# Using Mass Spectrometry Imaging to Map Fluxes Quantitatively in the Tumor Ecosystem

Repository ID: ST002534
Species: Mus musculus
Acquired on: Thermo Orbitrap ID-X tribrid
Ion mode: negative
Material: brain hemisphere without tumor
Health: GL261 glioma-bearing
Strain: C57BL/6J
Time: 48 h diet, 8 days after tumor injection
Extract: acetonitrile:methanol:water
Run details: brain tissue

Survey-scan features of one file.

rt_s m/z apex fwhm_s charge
470 155.947 2.1e3 19 -
470 130.051 1.9e3 35 -
470 114.020 1.7e3 19 -
470 274.906 1.4e3 35 -
472 172.958 2.8e4 19 -
472 402.995 2.2e4 12 1
472 126.905 1.6e4 56 -
472 112.985 1.6e4 48 -
472 166.054 1.5e4 19 -
472 95.980 1.4e4 48 1
472 149.007 1.3e4 8 -
472 154.062 1.0e4 19 1
472 75.009 1.0e4 23 -
472 92.022 6.7e3 16 -
472 144.975 5.2e3 19 -
472 166.957 5.0e3 21 -
472 196.939 4.5e3 21 -
472 232.925 4.4e3 12 -
472 272.883 4.2e3 35 -
472 105.936 4.0e3 21 -
472 99.020 3.9e3 67 -
472 148.040 3.5e3 48 -
472 194.940 3.2e3 12 -
472 196.929 3.0e3 27 -
472 74.025 2.9e3 15 -
472 116.035 2.7e3 17 -
472 173.957 2.3e3 19 -
472 116.072 2.2e3 33 -
472 378.981 2.1e3 8 -
472 198.954 1.9e3 31 -
472 313.931 1.9e3 17 -
472 236.953 1.9e3 21 -
472 424.977 1.7e3 10 -
472 292.964 1.5e3 8 -
472 221.155 1.5e3 35 -
472 143.108 1.5e3 29 -
474 241.060 1.1e4 14 -
474 88.040 1.0e4 50 -
474 265.020 1.0e4 10 -
474 100.986 9.4e3 33 -
474 96.977 9.3e3 57 -
474 293.176 8.6e3 42 1
474 337.000 6.6e3 16 -
474 281.004 6.6e3 12 -
474 173.009 6.1e3 16 -
474 157.123 5.5e3 37 -
474 98.025 5.2e3 10 -
474 91.040 4.2e3 46 -
474 356.999 3.9e3 14 -
474 158.944 3.2e3 17 -
474 122.967 3.2e3 12 -
474 318.094 3.2e3 14 -
474 132.030 3.0e3 14 -
474 297.070 2.9e3 10 -
474 171.139 2.4e3 42 -
474 111.020 2.2e3 25 -
474 199.170 2.2e3 31 -
474 107.934 2.2e3 61 -
474 160.949 1.9e3 42 -
474 140.917 1.8e3 21 -
474 142.998 1.8e3 12 -
474 414.977 1.7e3 12 -
474 80.975 1.7e3 27 -
474 162.960 1.6e3 23 -
474 416.966 1.5e3 12 -
474 86.025 1.5e3 37 -
474 115.076 1.5e3 56 -
476 156.946 2.4e4 25 -
476 112.052 2.1e4 107 -
476 279.036 1.8e4 8 -
476 116.927 6.8e3 15 -
476 173.494 4.4e3 19 -
476 130.087 3.8e3 61 -
476 603.966 3.2e3 10 -
476 625.948 3.1e3 10 -
476 93.009 2.5e3 50 -
476 253.217 2.3e3 48 -
476 543.936 2.2e3 12 -
476 202.079 2.0e3 35 -
476 276.932 1.8e3 35 -
476 249.025 1.6e3 16 -
476 263.041 1.5e3 17 -
478 135.030 2.4e4 6 -
478 527.971 2.0e4 10 -
478 426.022 1.5e4 12 1
478 527.958 1.3e4 10 1
478 252.491 9.2e3 8 -
478 234.924 9.1e3 33 -
478 134.047 7.9e3 25 -
478 195.906 5.7e3 40 -
478 281.052 5.4e3 10 -
478 187.025 5.0e3 10 -
478 144.975 4.8e3 8 -
478 261.073 4.1e3 10 -
478 549.953 3.8e3 10 -
478 243.062 3.8e3 8 -
478 263.476 3.4e3 10 -
478 87.003 2.8e3 19 -
478 74.025 2.7e3 13 -
478 188.939 2.5e3 19 -
478 565.955 2.5e3 8 -
478 317.099 2.5e3 8 -
478 349.054 2.4e3 12 -
478 165.040 2.2e3 15 -
478 192.911 2.1e3 44 -
478 99.009 2.0e3 14 -
478 583.966 2.0e3 10 -
478 115.040 1.9e3 40 -
478 97.041 1.9e3 52 -
478 647.930 1.9e3 8 -
478 295.031 1.8e3 17 -
478 113.024 1.8e3 37 -
478 549.939 1.7e3 8 -
478 170.997 1.7e3 19 -
478 341.109 1.6e3 12 -
478 587.936 1.6e3 8 -
478 93.035 1.5e3 39 -
478 94.001 1.5e3 37 -
480 91.021 1.7e4 10 -
480 742.070 1.1e4 10 1
480 262.963 1.1e4 8 -
480 90.971 7.0e3 13 -
480 93.019 4.4e3 55 -
480 121.029 3.4e3 56 -
480 113.036 2.9e3 14 -
480 309.506 2.6e3 10 -
480 340.940 2.2e3 10 -
480 143.915 2.2e3 19 -
480 124.040 2.2e3 60 -
480 114.934 2.1e3 23 -
480 103.999 1.7e3 23 -
480 145.062 1.6e3 21 -
480 82.030 1.6e3 56 -
480 234.932 1.5e3 23 -
482 236.024 1.2e4 10 -
482 189.003 1.2e4 8 -
482 75.962 7.9e3 27 -
482 151.037 7.8e3 6 -
482 247.057 4.2e3 8 -
482 190.036 4.1e3 8 -
482 251.041 3.7e3 19 -
482 77.970 3.5e3 21 -
482 304.079 3.2e3 8 -
482 229.047 2.6e3 12 -
482 235.046 2.5e3 12 -
482 244.953 2.3e3 17 -
482 203.104 2.3e3 8 -
482 116.959 2.2e3 33 -
482 102.020 1.9e3 27 -
484 92.022 6.9e3 12 -
484 85.029 5.3e3 13 -
484 178.051 4.5e3 42 -
484 92.025 3.8e3 17 -
484 89.991 2.7e3 8 -
486 93.001 3.0e4 40 -
486 325.065 2.5e4 10 1
486 262.953 1.8e4 12 -
486 128.035 1.7e4 50 1
486 401.060 1.4e4 10 1
486 607.175 1.0e4 10 -
486 226.942 9.6e3 12 -
486 563.114 6.8e3 8 -
486 129.019 5.9e3 13 -
486 265.057 5.3e3 13 -
486 347.047 4.3e3 10 -
486 370.978 4.2e3 12 -
486 96.009 4.0e3 13 -
486 118.942 2.5e3 10 -
486 443.017 2.4e3 10 -
486 263.953 2.3e3 8 -
486 445.015 2.2e3 8 -
486 105.019 2.0e3 10 -
486 423.042 1.8e3 8 -
486 226.036 1.6e3 8 -
486 261.027 1.6e3 23 -
486 91.030 1.5e3 13 -
486 228.950 1.5e3 10 -
486 84.009 1.5e3 46 -
487 99.926 2.7e4 8 -
487 303.076 1.4e4 10 -
487 403.008 1.0e4 8 -
487 206.968 7.1e3 12 -
487 285.065 6.7e3 6 1
487 96.959 6.2e3 15 -
487 83.025 5.7e3 23 -
487 393.078 5.3e3 8 -
487 151.540 4.5e3 10 -
487 171.910 3.9e3 8 -
487 210.972 3.7e3 12 -
487 200.965 3.6e3 8 -
487 402.011 3.4e3 8 -
487 288.950 3.3e3 17 -
487 511.059 2.1e3 8 -
487 219.051 2.0e3 12 -
487 100.926 1.9e3 54 -
487 140.966 1.8e3 10 -
487 200.056 1.8e3 8 -
487 75.771 1.5e3 10 -
487 443.062 1.5e3 8 -
489 295.067 2.3e4 10 1
